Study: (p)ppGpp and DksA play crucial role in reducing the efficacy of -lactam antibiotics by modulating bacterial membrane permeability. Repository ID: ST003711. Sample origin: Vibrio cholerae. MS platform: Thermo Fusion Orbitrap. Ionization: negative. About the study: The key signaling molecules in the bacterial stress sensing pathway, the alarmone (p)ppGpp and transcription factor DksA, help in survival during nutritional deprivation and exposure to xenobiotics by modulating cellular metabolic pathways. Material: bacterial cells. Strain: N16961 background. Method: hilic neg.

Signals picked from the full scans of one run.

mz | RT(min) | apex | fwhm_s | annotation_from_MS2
140.9993 | 7.37 | 8.5e4 | 16 |
784.9742 | 7.37 | 6.8e4 | 12 |
947.0332 | 7.37 | 6.8e4 | 11 |
586.9744 | 7.37 | 6.8e4 | 18 |
680.9580 | 7.37 | 6.6e4 | 19 |
127.0011 | 7.40 | 7.6e6 | 19 |
209.0044 | 7.40 | 1.3e6 | 19 |
642.9813 | 7.40 | 1.9e5 | 16 |
362.9819 | 7.40 | 1.8e5 | 19 |
413.0032 | 7.40 | 1.6e5 | 19 |
724.9846 | 7.40 | 1.5e5 | 14 |
141.0008 | 7.40 | 1.4e5 | 9 |
750.9807 | 7.40 | 1.3e5 | 12 |
478.9749 | 7.40 | 1.3e5 | 19 |
844.9649 | 7.40 | 1.2e5 | 18 |
495.0062 | 7.40 | 1.2e5 | 19 |
668.9774 | 7.40 | 1.1e5 | 14 |
690.9923 | 7.40 | 1.0e5 | 14 |
608.9899 | 7.40 | 9.8e4 | 14 |
832.9846 | 7.40 | 9.0e4 | 12 |
605.0043 | 7.40 | 8.2e4 | 16 |
860.9962 | 7.40 | 8.1e4 | 14 |
127.9964 | 7.40 | 6.6e4 | 18 |
710.4811 | 7.40 | 5.7e4 | 12 |
141.0168 | 7.43 | 9.8e7 | 19 |
387.0263 | 7.43 | 2.3e7 | 14 |
223.0201 | 7.43 | 1.6e7 | 18 |
469.0293 | 7.43 | 1.4e7 | 12 |
551.0324 | 7.43 | 9.3e6 | 12 |
633.0355 | 7.43 | 5.3e6 | 12 |
291.0076 | 7.43 | 3.4e6 | 16 |
373.0106 | 7.43 | 3.2e6 | 16 |
715.0386 | 7.43 | 3.1e6 | 12 |
345.0157 | 7.43 | 2.1e6 | 19 |
455.0137 | 7.43 | 2.1e6 | 16 |
537.0168 | 7.43 | 1.5e6 | 14 |
656.9969 | 7.43 | 1.2e6 | 14 |
574.9937 | 7.43 | 1.2e6 | 16 |
427.0187 | 7.43 | 1.1e6 | 18 |
797.0421 | 7.43 | 1.1e6 | 11 |
739.0001 | 7.43 | 9.7e5 | 12 |
619.0200 | 7.43 | 8.9e5 | 14 |
492.9905 | 7.43 | 8.5e5 | 18 |
509.0218 | 7.43 | 8.3e5 | 16 |
821.0035 | 7.43 | 7.2e5 | 12 |
903.0066 | 7.43 | 6.8e5 | 11 |
410.9875 | 7.43 | 6.7e5 | 19 |
701.0231 | 7.43 | 5.7e5 | 14 |
879.0453 | 7.43 | 5.3e5 | 11 |
985.0100 | 7.43 | 4.2e5 | 11 |
181.0094 | 7.43 | 3.8e5 | 23 |
591.0252 | 7.43 | 2.9e5 | 14 |
697.9984 | 7.43 | 2.5e5 | 11 |
961.0488 | 7.43 | 2.4e5 | 11 |
783.0263 | 7.43 | 2.4e5 | 12 |
124.0015 | 7.43 | 2.0e5 | 19 |
358.9951 | 7.43 | 2.0e5 | 17 |
926.9680 | 7.43 | 1.9e5 | 12 |
615.9956 | 7.43 | 1.8e5 | 12 |
560.9780 | 7.43 | 1.8e5 | 18 |
780.0017 | 7.43 | 1.8e5 | 11 |
809.0227 | 7.43 | 1.5e5 | 9 |
440.9981 | 7.43 | 1.4e5 | 17 |
280.9788 | 7.43 | 1.4e5 | 19 |
768.0213 | 7.43 | 1.4e5 | 9 |
709.9795 | 7.43 | 1.4e5 | 12 |
888.9909 | 7.43 | 1.3e5 | 11 |
850.0248 | 7.43 | 1.3e5 | 9 |
444.9849 | 7.43 | 1.3e5 | 16 |
862.0046 | 7.43 | 1.3e5 | 11 |
614.9863 | 7.43 | 1.2e5 | 19 |
806.9877 | 7.43 | 1.1e5 | 14 |
791.9824 | 7.43 | 1.1e5 | 11 |
762.9616 | 7.43 | 1.1e5 | 18 |
778.9927 | 7.43 | 1.1e5 | 16 |
727.0195 | 7.43 | 1.1e5 | 9 |
772.9952 | 7.43 | 1.1e5 | 9 |
657.4986 | 7.43 | 1.0e5 | 11 |
865.0295 | 7.43 | 1.0e5 | 14 |
731.9923 | 7.43 | 9.7e4 | 12 |
891.0260 | 7.43 | 9.7e4 | 7 |
698.5003 | 7.43 | 9.5e4 | 12 |
526.9878 | 7.43 | 9.2e4 | 16 |
932.0275 | 7.43 | 8.9e4 | 7 |
944.0075 | 7.43 | 8.2e4 | 7 |
813.9955 | 7.43 | 8.2e4 | 9 |
780.5034 | 7.43 | 8.2e4 | 9 |
873.9860 | 7.43 | 8.0e4 | 11 |
649.9890 | 7.43 | 7.8e4 | 14 |
854.9980 | 7.43 | 7.6e4 | 9 |
739.5018 | 7.43 | 7.4e4 | 11 |
970.9946 | 7.43 | 6.7e4 | 12 |
838.0443 | 7.43 | 6.7e4 | 9 |
686.0178 | 7.43 | 6.3e4 | 11 |
973.0288 | 7.43 | 6.2e4 | 7 |
920.0475 | 7.43 | 6.1e4 | 11 |
809.5247 | 7.43 | 6.0e4 | 7 |
802.0149 | 7.43 | 6.0e4 | 9 |
743.9731 | 7.43 | 5.7e4 | 14 |
305.0232 | 7.46 | 2.9e7 | 14 |
263.0127 | 7.46 | 1.8e6 | 19 |
523.0012 | 7.46 | 1.1e5 | 16 |
884.0188 | 7.46 | 6.4e4 | 9 |
403.0002 | 7.49 | 7.9e5 | 7 |
485.0033 | 7.49 | 6.6e5 | 9 |
320.9971 | 7.49 | 6.3e5 | 7 |
567.0064 | 7.49 | 6.0e5 | 9 |
99.0062 | 7.49 | 5.2e5 | 25 |
649.0096 | 7.49 | 4.4e5 | 9 |
731.0127 | 7.49 | 2.2e5 | 7 |
590.9679 | 7.49 | 1.3e5 | 9 |
141.0379 | 7.49 | 1.2e5 | 11 |
672.9710 | 7.49 | 1.2e5 | 9 |
552.9909 | 7.49 | 1.2e5 | 9 |
813.0162 | 7.49 | 1.1e5 | 7 |
141.0346 | 7.49 | 1.0e5 | 21 |
754.9741 | 7.49 | 9.9e4 | 9 |
388.9843 | 7.49 | 9.7e4 | 9 |
470.9876 | 7.49 | 9.6e4 | 9 |
306.9816 | 7.49 | 8.2e4 | 9 |
634.9941 | 7.49 | 7.4e4 | 11 |
918.9805 | 7.49 | 5.7e4 | 9 |
360.9898 | 7.52 | 1.9e5 | 9 |
442.9928 | 7.52 | 1.5e5 | 9 |
238.9940 | 7.52 | 1.3e5 | 11 |
278.9867 | 7.52 | 1.1e5 | 9 |
508.9645 | 7.52 | 9.6e4 | 9 |
426.9616 | 7.52 | 5.6e4 | 11 |
246.9814 | 7.55 | 1.8e5 | 9 |
262.9553 | 7.61 | 7.2e4 | 18 |
125.0430 | 7.64 | 6.3e4 | 11 |
157.9941 | 7.73 | 5.8e4 | 273 |
121.0293 | 7.96 | 5.9e4 | 12 |
96.9696 | 8.08 | 1.9e5 | 844 | H2O4P-
133.0141 | 8.08 | 7.9e4 | 94 | Malic acid, C4H6O5 [M-H]-
145.0981 | 8.55 | 3.1e5 | 12 |
173.1043 | 8.61 | 1.0e5 | 12 | C6H13N4O2-
111.0198 | 8.73 | 9.7e4 | 731 |
121.0293 | 9.26 | 6.2e4 | 85 |
116.9723 | 9.53 | 7.4e4 | 27 |
121.0293 | 9.82 | 6.2e4 | 60 |
116.9723 | 9.97 | 6.6e4 | 62 |
108.9018 | 10.38 | 6.5e4 | 69 |
89.0242 | 10.80 | 6.1e4 | 34 |
89.0242 | 10.88 | 5.7e4 | 19 |
121.0293 | 11.09 | 6.1e4 | 48 |
116.9723 | 11.48 | 5.7e4 | 44 |
89.0242 | 11.56 | 5.9e4 | 75 |
108.9018 | 11.80 | 6.0e4 | 105 |
116.9723 | 11.92 | 5.8e4 | 55 |
122.0246 | 12.01 | 7.1e4 | 292 |
121.0293 | 12.28 | 6.3e4 | 21 |
89.0242 | 12.54 | 6.0e4 | 12 |
89.0242 | 12.78 | 5.7e4 | 28 |
121.0293 | 13.98 | 6.4e4 | 150 |
101.0242 | 14.31 | 5.7e4 | 28 |
108.9018 | 14.37 | 5.9e4 | 191 |
89.0242 | 14.81 | 6.6e4 | 134 | C3H5O3-
122.0246 | 15.58 | 6.5e4 | 90 |
121.0293 | 15.96 | 6.5e4 | 117 |
89.0242 | 16.25 | 6.7e4 | 78 |
217.0031 | 16.96 | 1.2e5 | 619 |
122.0246 | 16.99 | 6.5e4 | 122 |
89.0242 | 17.08 | 6.4e4 | 67 | C3H5O3-
101.0242 | 17.49 | 6.1e4 | 246 |
75.0086 | 17.87 | 6.4e4 | 106 |
75.0086 | 18.17 | 6.4e4 | 78 |
122.0246 | 18.25 | 7.8e4 | 136 |
89.0242 | 18.82 | 6.8e4 | 103 |
101.0242 | 18.96 | 6.2e4 | 60 |
75.0086 | 19.29 | 5.7e4 | 19 |
265.1481 | 19.38 | 6.6e4 | 9 |
297.1531 | 19.41 | 3.0e5 | 7 | C16H25O3S-
311.1688 | 19.44 | 9.2e5 | 7 | C17H27O3S-
255.2331 | 19.47 | 1.0e6 | 12 | C16H31O2-
325.1845 | 19.47 | 7.7e5 | 9 | C18H29O3S-
339.2001 | 19.47 | 1.7e5 | 9 |
279.2331 | 19.47 | 1.0e5 | 9 |
281.2488 | 19.50 | 2.0e5 | 11 |
283.2644 | 19.52 | 9.5e5 | 14 |
166.9836 | 19.55 | 1.4e5 | 628 |
227.0049 | 19.55 | 1.1e5 | 639 |
134.8945 | 20.29 | 8.1e4 | 71 |
134.8945 | 20.71 | 6.0e4 | 62 |
115.0763 | 20.91 | 7.0e4 | 78 |
135.9208 | 21.89 | 6.2e4 | 82 |
195.8108 | 22.04 | 8.0e4 | 59 |
197.8079 | 22.12 | 9.6e4 | 64 |
127.0011 | 22.60 | 6.5e4 | 90 |
121.0293 | 22.78 | 7.5e4 | 230 |
